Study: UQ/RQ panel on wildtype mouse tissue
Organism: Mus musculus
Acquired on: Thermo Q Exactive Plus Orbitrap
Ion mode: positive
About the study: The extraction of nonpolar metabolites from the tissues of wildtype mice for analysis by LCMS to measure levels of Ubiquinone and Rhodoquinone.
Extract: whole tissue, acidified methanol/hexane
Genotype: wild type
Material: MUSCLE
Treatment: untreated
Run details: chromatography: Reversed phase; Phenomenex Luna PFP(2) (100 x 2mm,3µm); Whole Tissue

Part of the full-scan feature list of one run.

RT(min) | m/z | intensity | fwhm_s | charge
5.14 | 602.601 | 1.6e4 | 30 | -
5.14 | 764.524 | 1.6e4 | 7 | -
5.14 | 698.772 | 1.6e4 | 61 | -
5.16 | 721.493 | 2.8e4 | 23 | -
5.16 | 703.527 | 2.5e4 | 15 | -
5.16 | 816.668 | 2.0e4 | 6 | -
5.17 | 955.729 | 4.0e4 | 10 | -
5.17 | 902.678 | 3.5e4 | 5 | -
5.17 | 672.516 | 2.8e4 | 15 | -
5.17 | 633.433 | 2.4e4 | 6 | -
5.17 | 960.718 | 2.2e4 | 23 | -
5.17 | 849.594 | 2.1e4 | 8 | -
5.17 | 719.483 | 1.9e4 | 7 | -
5.17 | 738.505 | 1.6e4 | 12 | -
5.18 | 853.722 | 3.4e4 | 35 | -
5.18 | 749.532 | 2.5e4 | 73 | -
5.18 | 846.612 | 1.6e4 | 7 | -
5.19 | 614.487 | 2.3e4 | 15 | -
5.20 | 688.532 | 2.6e4 | 5 | -
5.21 | 900.776 | 3.1e4 | 17 | -
5.21 | 834.748 | 2.6e4 | 9 | -
5.21 | 646.625 | 2.3e4 | 28 | -
5.22 | 860.746 | 3.4e4 | 8 | -
5.22 | 605.538 | 2.2e4 | 6 | -
5.22 | 876.790 | 2.1e4 | 40 | -
5.22 | 816.656 | 2.0e4 | 4 | -
5.22 | 826.688 | 1.9e4 | 9 | -
5.23 | 878.763 | 1.9e4 | 5 | -
5.23 | 990.737 | 1.6e4 | 9 | -
5.24 | 837.576 | 3.4e4 | 12 | -
5.24 | 771.627 | 3.0e4 | 22 | -
5.24 | 964.693 | 2.9e4 | 6 | -
5.24 | 851.600 | 2.6e4 | 4 | -
5.24 | 704.516 | 2.0e4 | 11 | -
5.24 | 852.717 | 2.0e4 | 8 | -
5.24 | 854.590 | 1.6e4 | 6 | -
5.25 | 965.685 | 3.6e4 | 10 | 1
5.25 | 797.660 | 3.5e4 | 12 | -
5.25 | 635.425 | 3.5e4 | 9 | -
5.25 | 821.605 | 3.4e4 | 13 | -
5.25 | 970.739 | 3.1e4 | 14 | -
5.25 | 788.612 | 3.0e4 | 9 | -
5.25 | 727.459 | 2.9e4 | 20 | -
5.25 | 972.754 | 2.9e4 | 6 | -
5.25 | 877.624 | 2.7e4 | 6 | -
5.25 | 723.503 | 2.5e4 | 4 | -
5.25 | 741.570 | 2.1e4 | 7 | -
5.25 | 851.739 | 1.9e4 | 12 | -
5.26 | 644.611 | 2.8e4 | 7 | -
5.26 | 680.666 | 1.8e4 | 17 | -
5.27 | 636.634 | 4.3e4 | 6 | 1
5.27 | 609.359 | 2.4e4 | 15 | -
5.27 | 852.742 | 2.3e4 | 5 | -
5.28 | 829.610 | 2.9e4 | 14 | -
5.28 | 737.501 | 2.7e4 | 9 | -
5.28 | 703.415 | 2.1e4 | 6 | -
5.28 | 810.565 | 2.0e4 | 11 | -
5.29 | 758.453 | 4.1e4 | 17 | -
5.29 | 955.721 | 3.5e4 | 9 | -
5.29 | 715.436 | 2.5e4 | 22 | -
5.29 | 716.558 | 2.4e4 | 20 | -
5.29 | 777.573 | 2.3e4 | 39 | -
5.29 | 834.441 | 2.1e4 | 22 | -
5.29 | 790.578 | 1.7e4 | 3 | -
5.29 | 640.421 | 1.7e4 | 7 | -
5.29 | 652.449 | 1.7e4 | 22 | -
5.30 | 679.469 | 4.3e4 | 28 | -
5.30 | 963.701 | 4.2e4 | 10 | -
5.30 | 753.499 | 4.1e4 | 52 | 1
5.30 | 757.579 | 3.9e4 | 12 | -
5.30 | 874.802 | 3.8e4 | 18 | -
5.30 | 879.743 | 3.4e4 | 31 | -
5.30 | 811.584 | 3.3e4 | 4 | -
5.30 | 946.718 | 3.3e4 | 11 | -
5.30 | 847.619 | 3.2e4 | 12 | 1
5.30 | 825.576 | 3.0e4 | 15 | -
5.30 | 774.570 | 3.0e4 | 47 | -
5.30 | 817.609 | 2.9e4 | 6 | -
5.30 | 758.599 | 2.8e4 | 22 | -
5.30 | 769.596 | 2.5e4 | 9 | -
5.30 | 667.405 | 2.5e4 | 3 | -
5.30 | 743.564 | 2.3e4 | 15 | -
5.30 | 744.577 | 2.0e4 | 16 | -
5.30 | 768.611 | 1.8e4 | 3 | -
5.30 | 875.779 | 1.8e4 | 7 | -
5.30 | 772.618 | 1.6e4 | 7 | -
5.31 | 967.696 | 4.1e4 | 4 | -
5.31 | 950.691 | 4.0e4 | 6 | -
5.31 | 675.505 | 3.9e4 | 9 | -
5.31 | 957.709 | 3.8e4 | 28 | 1
5.31 | 758.473 | 3.7e4 | 7 | -
5.31 | 836.571 | 3.6e4 | 25 | -
5.31 | 755.571 | 3.5e4 | 14 | -
5.31 | 971.742 | 3.3e4 | 18 | 1
5.31 | 961.715 | 3.2e4 | 33 | -
5.31 | 851.578 | 3.2e4 | 19 | -
5.31 | 803.608 | 3.1e4 | 24 | -
5.31 | 818.475 | 3.0e4 | 25 | -
5.31 | 864.610 | 2.9e4 | 16 | -
5.31 | 616.467 | 2.8e4 | 34 | -
5.31 | 846.625 | 2.6e4 | 35 | -
5.31 | 792.545 | 2.6e4 | 12 | -
5.31 | 977.703 | 2.4e4 | 22 | -
5.31 | 824.684 | 2.4e4 | 6 | -
5.31 | 692.481 | 2.1e4 | 19 | -
5.31 | 646.759 | 1.6e4 | 17 | -
5.31 | 630.786 | 1.5e4 | 66 | -
5.32 | 796.538 | 4.0e4 | 25 | 1
5.32 | 699.397 | 3.9e4 | 60 | -
5.32 | 743.417 | 3.1e4 | 15 | -
5.32 | 783.597 | 3.1e4 | 11 | -
5.32 | 666.458 | 3.0e4 | 23 | -
5.32 | 633.428 | 2.9e4 | 20 | -
5.32 | 873.751 | 2.6e4 | 18 | -
5.32 | 975.731 | 2.6e4 | 20 | -
5.32 | 964.720 | 2.4e4 | 12 | -
5.32 | 637.392 | 2.4e4 | 35 | -
5.32 | 979.702 | 2.2e4 | 21 | -
5.32 | 831.622 | 1.8e4 | 12 | -
5.32 | 684.443 | 1.5e4 | 7 | -
5.33 | 757.602 | 3.9e4 | 23 | -
5.33 | 860.718 | 2.8e4 | 8 | -
5.33 | 746.571 | 2.1e4 | 6 | -
5.33 | 877.756 | 2.0e4 | 4 | -
5.33 | 838.756 | 2.0e4 | 6 | -
5.33 | 862.615 | 1.8e4 | 28 | -
5.33 | 719.488 | 1.7e4 | 17 | -
5.34 | 675.495 | 3.7e4 | 8 | -
5.34 | 688.526 | 3.0e4 | 29 | -
5.34 | 603.447 | 2.3e4 | 15 | 1
5.35 | 639.425 | 3.6e4 | 8 | -
5.35 | 796.671 | 3.1e4 | 9 | -
5.35 | 788.597 | 3.1e4 | 7 | -
5.35 | 651.460 | 2.6e4 | 7 | -
5.35 | 743.437 | 2.3e4 | 32 | -
5.35 | 854.730 | 2.1e4 | 6 | -
5.35 | 716.549 | 2.0e4 | 8 | -
5.35 | 742.586 | 1.7e4 | 5 | -
5.35 | 756.569 | 1.6e4 | 11 | -
5.36 | 785.588 | 3.7e4 | 6 | 1
5.36 | 723.493 | 2.5e4 | 6 | -
5.36 | 956.728 | 2.4e4 | 11 | -
5.36 | 851.599 | 2.2e4 | 6 | -
5.37 | 900.780 | 2.5e4 | 7 | -
5.37 | 651.448 | 2.3e4 | 7 | -
5.37 | 962.713 | 2.3e4 | 9 | -
5.37 | 877.619 | 2.2e4 | 6 | -
5.37 | 790.585 | 1.7e4 | 10 | -
5.37 | 726.586 | 1.7e4 | 30 | -
5.37 | 980.722 | 1.6e4 | 10 | -
5.38 | 741.576 | 1.8e4 | 11 | -
5.41 | 661.435 | 1.9e4 | 6 | -
5.42 | 836.739 | 2.8e4 | 6 | -
5.42 | 666.682 | 2.1e4 | 13 | -
5.43 | 989.703 | 3.5e4 | 12 | -
5.43 | 635.438 | 2.9e4 | 2 | -
5.43 | 797.549 | 2.7e4 | 8 | -
5.43 | 990.722 | 2.5e4 | 6 | -
5.43 | 744.566 | 1.7e4 | 6 | -
5.43 | 723.477 | 1.7e4 | 4 | -
5.44 | 626.591 | 3.7e4 | 46 | -
5.44 | 758.454 | 3.7e4 | 4 | -
5.44 | 973.740 | 3.2e4 | 7 | -
5.44 | 904.654 | 3.1e4 | 4 | -
5.44 | 845.629 | 2.8e4 | 12 | -
5.44 | 900.686 | 2.8e4 | 10 | -
5.44 | 823.621 | 2.7e4 | 5 | -
5.44 | 769.606 | 2.7e4 | 6 | -
5.44 | 849.609 | 2.6e4 | 9 | -
5.44 | 809.558 | 2.4e4 | 9 | -
5.44 | 650.435 | 2.3e4 | 10 | -
5.44 | 646.627 | 2.1e4 | 12 | -
5.44 | 743.574 | 1.8e4 | 7 | -
5.44 | 832.624 | 1.8e4 | 6 | -
5.44 | 768.622 | 1.6e4 | 10 | -
5.44 | 779.548 | 1.6e4 | 7 | -
5.44 | 746.561 | 1.6e4 | 9 | -
5.45 | 737.555 | 3.9e4 | 3 | -
5.45 | 814.633 | 3.6e4 | 4 | -
5.45 | 972.757 | 2.3e4 | 19 | -
5.45 | 716.558 | 2.3e4 | 73 | -
5.45 | 970.751 | 2.0e4 | 6 | -
5.46 | 811.589 | 3.4e4 | 7 | -
5.46 | 815.661 | 2.5e4 | 9 | -
5.46 | 735.527 | 2.1e4 | 5 | -
5.46 | 854.745 | 1.8e4 | 4 | -
5.46 | 824.680 | 1.8e4 | 8 | -
5.46 | 978.714 | 1.6e4 | 16 | -
5.47 | 757.579 | 3.0e4 | 4 | -
5.47 | 853.602 | 2.6e4 | 14 | 1
5.47 | 812.634 | 2.3e4 | 8 | -
5.47 | 761.578 | 2.3e4 | 16 | -
5.47 | 784.615 | 1.9e4 | 12 | -
5.48 | 639.408 | 3.8e4 | 6 | -
5.48 | 900.665 | 3.2e4 | 6 | -
5.48 | 836.754 | 2.6e4 | 8 | -
5.48 | 877.603 | 2.6e4 | 5 | -
5.48 | 627.385 | 2.5e4 | 19 | -
5.48 | 948.687 | 2.3e4 | 10 | -
5.48 | 689.503 | 2.3e4 | 12 | -
